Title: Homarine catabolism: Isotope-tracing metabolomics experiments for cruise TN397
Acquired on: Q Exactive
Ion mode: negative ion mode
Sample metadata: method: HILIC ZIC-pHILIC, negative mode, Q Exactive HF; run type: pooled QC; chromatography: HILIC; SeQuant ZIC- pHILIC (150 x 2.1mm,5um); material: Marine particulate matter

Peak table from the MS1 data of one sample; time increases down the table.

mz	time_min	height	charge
84.0079	0.08	4.6e5	-
101.0233	0.08	4.5e5	-
115.0390	0.08	4.3e5	-
112.0029	0.08	2.9e5	-
129.0547	0.08	2.3e5	-
127.0139	0.08	1.7e5	-
112.0142	0.08	1.2e5	-
143.0705	0.08	1.0e5	-
99.9247	0.08	8.2e4	-
149.0459	0.10	4.5e5	-
67.0289	0.10	4.3e5	-
110.0236	0.10	4.1e5	-
100.0393	0.10	4.0e5	-
112.0393	0.10	3.7e5	-
150.0301	0.10	3.6e5	-
127.0503	0.10	3.6e5	-
87.0188	0.10	3.5e5	-
84.0192	0.10	3.5e5	-
116.0243	0.10	3.4e5	-
88.0029	0.10	3.3e5	-
146.0351	0.10	3.3e5	-
161.0461	0.10	3.1e5	-
112.9982	0.10	2.9e5	-
160.0508	0.10	2.8e5	-
133.0398	0.10	2.8e5	-
126.0299	0.10	2.8e5	-
135.0302	0.10	2.7e5	-
173.0462	0.10	2.7e5	-
187.0620	0.10	2.7e5	-
179.0567	0.10	2.5e5	-
115.0139	0.10	2.5e5	-
178.0616	0.10	2.5e5	-
128.0343	0.10	2.2e5	-
154.0614	0.10	2.1e5	-
126.0186	0.10	2.0e5	-
193.0726	0.10	1.9e5	-
191.0570	0.10	1.8e5	-
151.0616	0.10	1.8e5	-
96.0192	0.10	1.5e5	-
136.8908	0.10	1.5e5	-
98.9548	0.10	1.4e5	-
147.0304	0.10	1.3e5	-
118.0035	0.10	1.1e5	-
159.0303	0.10	1.1e5	-
115.0026	0.10	1.1e5	-
96.0444	0.10	1.0e5	-
172.0509	0.10	7.9e4	-
162.0665	0.12	3.9e5	-
189.0777	0.12	3.0e5	-
202.0730	0.12	2.0e5	-
201.0778	0.12	1.7e5	-
104.0243	0.12	1.7e5	-
119.0603	0.12	1.5e5	-
174.0665	0.12	1.3e5	-
228.0888	0.12	1.2e5	-
143.0353	0.12	1.2e5	-
176.0823	0.12	1.1e5	-
61.9980	0.12	9.9e4	-
176.0571	0.12	9.3e4	-
232.0839	0.12	6.3e4	-
229.0843	0.12	6.1e4	-
146.9651	0.13	3.5e5	-
61.0047	0.13	1.0e5	-
62.9842	0.15	1.1e5	-
63.9913	0.16	1.5e5	-
61.0271	0.16	1.0e5	-
293.1765	0.16	6.1e4	-
161.9129	0.18	4.9e4	-
176.0935	0.18	4.6e4	-
137.0711	0.18	4.5e4	-
114.9345	0.19	6.0e4	-
173.0826	0.21	2.9e5	-
198.0782	0.21	1.9e5	-
185.0826	0.21	1.5e5	-
243.0999	0.21	7.8e4	-
105.9825	0.21	6.2e4	-
238.1277	0.21	6.1e4	-
230.1047	0.21	6.1e4	-
336.3278	0.21	5.4e4	-
61.9980	0.22	9.0e4	-
97.9720	0.22	5.5e4	-
213.0891	0.24	1.4e5	-
61.1154	0.26	2.5e5	-
146.0463	0.26	1.0e5	-
211.0736	0.26	8.6e4	-
189.0890	0.26	7.6e4	-
164.0651	0.26	5.7e4	-
114.9348	0.27	6.4e4	-
227.1047	0.32	7.8e4	-
164.0570	0.32	5.3e4	-
199.0619	0.32	5.2e4	-
211.9121	0.33	7.1e4	-
248.7665	0.35	5.6e4	-
122.0713	0.37	1.3e5	-
156.0559	0.37	1.1e5	-
68.0242	0.37	8.0e4	-
293.1764	0.37	6.1e4	-
139.0615	0.37	6.1e4	-
165.0406	0.37	4.9e4	-
135.0383	0.37	4.4e4	-
